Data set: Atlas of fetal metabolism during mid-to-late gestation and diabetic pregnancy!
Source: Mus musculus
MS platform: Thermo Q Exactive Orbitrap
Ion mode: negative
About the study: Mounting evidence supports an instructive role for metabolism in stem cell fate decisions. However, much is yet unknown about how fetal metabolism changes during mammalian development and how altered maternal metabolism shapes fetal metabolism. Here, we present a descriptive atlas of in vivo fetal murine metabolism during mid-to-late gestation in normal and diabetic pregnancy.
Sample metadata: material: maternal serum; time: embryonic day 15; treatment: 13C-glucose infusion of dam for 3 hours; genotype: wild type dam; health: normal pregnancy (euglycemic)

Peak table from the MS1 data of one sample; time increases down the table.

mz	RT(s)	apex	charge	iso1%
162.0544	314	1.2e5	-	-
302.0137	314	7.3e4	-	-
225.0788	314	7.1e4	-	-
132.1013	314	6.3e4	-	-
272.9708	314	5.8e4	-	-
411.1267	314	5.3e4	-	-
106.9792	314	3.2e4	-	-
427.1291	314	3.2e4	-	-
160.0387	314	3.0e4	-	-
184.9885	314	2.8e4	-	-
365.1337	314	2.8e4	-	-
155.1061	314	1.8e4	-	-
249.0062	317	2.9e5	-	-
403.0117	317	1.7e5	-	-
137.0339	317	1.5e5	-	-
125.0045	317	1.1e5	-	-
78.9569	317	1.1e5	-	-
124.9523	317	9.6e4	-	-
125.9892	317	9.3e4	-	-
102.0180	317	8.6e4	-	-
124.9849	317	8.6e4	-	-
399.0031	317	7.9e4	-	-
79.9554	317	7.5e4	-	-
121.0489	317	7.2e4	-	-
124.9945	317	7.2e4	-	-
716.2033	317	6.6e4	-	-
326.9485	317	5.8e4	-	-
158.0443	317	5.5e4	-	-
429.0082	317	5.3e4	-	-
511.0395	317	4.3e4	-	-
373.0522	317	4.1e4	-	-
308.0762	317	4.1e4	-	-
277.0136	317	3.8e4	-	-
198.9921	317	3.8e4	-	-
182.9773	317	3.3e4	-	-
758.1497	317	3.2e4	-	-
250.1435	317	3.0e4	-	-
325.0991	317	2.9e4	-	-
151.0146	317	2.6e4	-	-
89.0141	317	2.6e4	-	-
125.0088	317	2.2e4	-	-
198.9624	321	5.9e5	1	6
477.0575	321	2.5e5	1	18
199.0536	321	2.4e5	-	-
503.0539	321	2.1e5	1	20
547.0605	321	2.1e5	-	-
398.9895	321	2.1e5	-	-
259.1288	321	2.1e5	1	14
399.1018	321	2.0e5	-	-
199.0744	321	1.9e5	-	-
398.8705	321	1.7e5	-	-
199.0210	321	1.3e5	-	-
323.0192	321	1.0e5	-	-
536.1266	321	7.4e4	-	-
399.1315	321	6.7e4	-	-
399.0228	321	6.7e4	-	-
152.0336	321	6.3e4	-	-
533.0648	321	5.8e4	-	-
157.0602	321	5.7e4	-	-
399.1900	321	5.3e4	-	-
224.0364	321	4.5e4	-	-
167.0334	321	4.1e4	-	-
510.1479	321	3.9e4	-	-
184.8928	321	3.5e4	-	-
387.1049	321	3.0e4	-	-
124.9702	321	2.7e4	-	-
79.9648	321	2.5e4	-	-
261.1483	321	2.3e4	-	-
94.9912	321	2.3e4	-	-
185.1535	321	2.1e4	-	-
141.0904	321	1.8e4	-	-
75.0072	323	4.5e5	-	-
599.1248	323	2.9e5	1	17
607.1106	323	2.8e5	1	23
406.0700	323	2.8e5	-	-
225.0326	323	2.2e5	-	-
203.0291	323	1.9e5	-	-
821.1512	323	1.7e5	1	29
187.0594	323	1.4e5	-	-
399.2980	323	1.3e5	-	-
629.0927	323	1.1e5	1	24
459.0473	323	1.0e5	-	-
99.7706	323	8.5e4	-	-
425.0769	323	8.0e4	-	-
99.0067	323	7.3e4	-	-
293.1130	323	5.7e4	-	-
124.9535	323	5.3e4	-	-
202.5308	323	5.0e4	-	-
182.9453	323	4.5e4	-	-
810.2116	323	4.2e4	-	-
166.0210	323	4.2e4	-	-
318.9305	323	3.6e4	-	-
206.0653	323	3.6e4	-	-
485.0435	323	3.2e4	-	-
497.0573	323	3.1e4	-	-
102.0625	323	2.9e4	-	-
769.0860	323	2.8e4	-	-
199.0645	326	6.3e5	1	6
199.0285	326	6.2e5	-	-
122.9741	326	2.2e5	-	-
242.0768	326	2.1e5	-	-
610.1675	326	2.1e5	1	25
199.0506	326	2.0e5	-	-
399.0588	326	1.3e5	-	-
182.9349	326	1.2e5	-	-
637.0802	326	9.6e4	-	-
829.1369	326	8.5e4	-	-
371.0901	326	7.5e4	-	-
376.0654	326	6.2e4	-	-
606.1142	326	6.2e4	-	-
832.1944	326	6.1e4	-	-
202.1183	326	4.4e4	-	-
155.0445	326	4.3e4	-	-
837.1241	326	3.4e4	-	-
279.2510	326	3.0e4	-	-
224.0814	326	2.7e4	-	-
166.0293	326	2.3e4	-	-
164.9535	326	1.8e4	-	-
199.1094	329	5.1e5	1	7
199.0476	329	4.9e5	-	-
410.1235	329	4.4e5	-	-
199.0693	329	4.2e5	-	-
363.1046	329	3.3e5	1	13
399.0515	329	3.1e5	1	11
303.0100	329	2.6e5	-	-
398.9960	329	2.0e5	-	-
399.2872	329	1.4e5	-	-
146.0805	329	1.4e5	-	-
76.9684	329	1.4e5	-	-
643.0887	329	1.2e5	-	-
632.1705	329	8.7e4	1	53
843.1328	329	8.5e4	-	-
437.0363	329	7.6e4	-	-
315.0013	329	7.0e4	-	-
502.0575	329	6.1e4	-	-
163.1149	329	4.9e4	-	-
422.1416	329	4.8e4	-	-
197.0803	329	4.6e4	-	-
163.0525	329	4.4e4	-	-
164.0913	329	4.1e4	-	-
185.0263	329	3.3e4	-	-
211.0708	329	3.3e4	-	-
510.0431	329	2.8e4	-	-
198.9605	333	4.7e5	1	7
199.0537	333	1.3e5	-	-
190.9899	333	1.3e5	-	-
116.0845	333	1.2e5	-	-
191.0487	333	1.2e5	-	-
182.9542	333	9.7e4	-	-
191.0875	333	8.9e4	-	-
398.0524	333	8.5e4	-	-
291.0822	333	7.2e4	-	-
129.0014	333	6.0e4	-	-
297.0132	333	5.9e4	-	-
390.0345	333	5.6e4	-	-
236.9921	333	5.3e4	-	-
197.0381	333	5.0e4	-	-
163.0836	333	4.4e4	-	-
241.1069	333	4.0e4	-	-
129.0564	333	4.0e4	-	-
491.1257	333	3.6e4	-	-
421.1292	333	3.3e4	-	-
433.0186	333	3.3e4	-	-
391.1508	333	3.2e4	-	-
184.9340	333	3.1e4	-	-
385.0865	333	3.1e4	-	-
437.1671	333	2.4e4	-	-
301.0273	333	2.1e4	-	-
173.0551	336	5.5e5	1	13
171.0646	336	5.3e5	1	10
85.0279	336	2.8e5	-	-
99.0069	336	1.8e5	-	-
391.0309	336	1.7e5	-	-
194.0286	336	1.0e5	-	-
265.0083	336	9.4e4	-	-
363.0724	336	7.7e4	-	-
127.0748	336	5.4e4	-	-
152.9846	336	4.5e4	-	-
213.0478	336	4.3e4	-	-
257.0378	336	4.2e4	-	-
261.0049	336	3.3e4	-	-
581.0308	336	3.1e4	-	-
134.0344	336	2.8e4	-	-
217.0146	336	2.8e4	-	-
200.0016	336	2.2e4	-	-
221.0181	339	4.6e5	1	7
128.0700	339	2.0e5	-	-
187.0959	339	1.8e5	1	15
116.0833	339	1.5e5	-	-
373.0999	339	1.5e5	1	20
191.0460	339	1.3e5	-	-
116.1028	339	1.0e5	-	-
116.0659	339	8.8e4	-	-
182.9710	339	8.6e4	-	-
381.0800	339	7.4e4	-	-
171.1011	339	7.4e4	-	-
369.0589	339	7.3e4	-	-
390.0785	339	7.3e4	-	-
429.0478	339	6.7e4	-	-
129.0333	339	6.4e4	-	-
